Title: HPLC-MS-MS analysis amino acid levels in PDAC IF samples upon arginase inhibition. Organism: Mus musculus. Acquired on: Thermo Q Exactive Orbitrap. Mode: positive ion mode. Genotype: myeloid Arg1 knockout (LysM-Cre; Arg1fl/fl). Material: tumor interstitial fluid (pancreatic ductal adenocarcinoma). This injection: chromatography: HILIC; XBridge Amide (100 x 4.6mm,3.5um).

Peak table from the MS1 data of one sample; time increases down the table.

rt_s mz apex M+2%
523 148.060 3.3e8 1
523 76.076 1.7e7 -
523 76.039 1.3e7 -
523 102.055 4.2e6 -
523 207.145 1.5e6 -
523 90.091 1.4e6 -
523 149.057 1.3e6 -
525 118.061 1.9e7 -
525 333.178 8.3e6 -
525 84.044 4.2e6 -
526 137.071 2.9e6 -
526 473.165 1.1e6 -
527 130.050 1.1e8 1
527 76.039 1.4e7 -
527 104.070 1.2e7 -
527 171.076 4.9e6 -
527 101.071 1.0e6 -
529 147.076 2.4e8 1
529 151.144 1.1e8 -
529 76.076 5.9e7 -
529 216.063 5.8e7 -
529 134.045 1.7e7 -
529 148.079 1.4e7 1
529 162.076 7.7e6 -
529 238.045 2.2e6 -
529 198.052 2.1e6 -
529 139.055 2.1e6 -
529 431.118 1.8e6 -
529 362.131 1.8e6 -
529 148.073 1.8e6 -
529 169.058 1.2e6 -
529 349.073 1.1e6 -
533 146.117 5.8e7 -
533 348.069 1.3e7 -
533 114.066 9.9e6 -
533 217.066 3.1e6 -
535 156.077 4.9e7 -
535 165.088 4.7e7 -
535 185.032 2.1e6 8
535 118.079 2.1e6 -
535 164.085 2.0e6 -
535 170.092 2.0e6 6
535 110.071 1.4e6 -
535 396.175 1.1e6 -
535 173.021 1.1e6 -
536 133.061 1.4e7 -
536 254.019 6.1e6 6
536 83.060 5.6e6 -
536 106.050 5.4e6 -
536 180.116 3.0e6 -
536 136.062 1.2e6 -
536 182.116 1.0e6 -
537 160.133 1.5e8 -
537 181.119 9.1e7 1
537 164.093 2.1e7 1
537 176.103 1.3e7 -
537 159.076 3.0e6 -
537 203.101 2.8e6 -
537 110.057 2.5e6 -
537 386.025 1.2e6 -
537 117.084 1.0e6 -
539 219.075 4.3e7 7
539 79.990 9.7e6 -
539 227.223 8.4e6 -
539 214.058 6.1e6 -
539 215.223 3.3e6 -
539 203.043 1.5e6 -
539 194.032 1.5e6 -
539 203.223 1.2e6 -
539 218.072 1.1e6 -
540 114.031 3.2e6 6
540 222.988 1.1e6 16
540 120.103 1.0e6 -
542 198.089 1.1e7 7
542 257.031 8.0e6 13
542 181.961 3.2e6 -
542 208.972 1.6e6 13
542 185.968 1.3e6 -
542 248.932 1.2e6 -
543 79.990 1.6e7 -
543 381.078 1.0e6 8
545 94.929 3.7e6 -
546 136.940 1.8e8 -
546 176.875 7.2e6 -
546 479.055 2.6e6 15
546 122.924 1.5e6 -
546 276.927 1.4e6 -
546 306.938 1.3e6 -
546 331.044 1.2e6 -
549 94.929 3.9e6 -
549 151.951 1.2e6 -
550 176.875 9.5e6 21
550 166.951 3.7e6 13
550 136.946 1.8e6 -
550 136.936 1.8e6 -
550 212.842 1.5e6 -
550 140.936 1.3e6 -
550 372.828 1.0e6 -
552 234.917 1.2e8 22
552 332.893 6.9e7 29
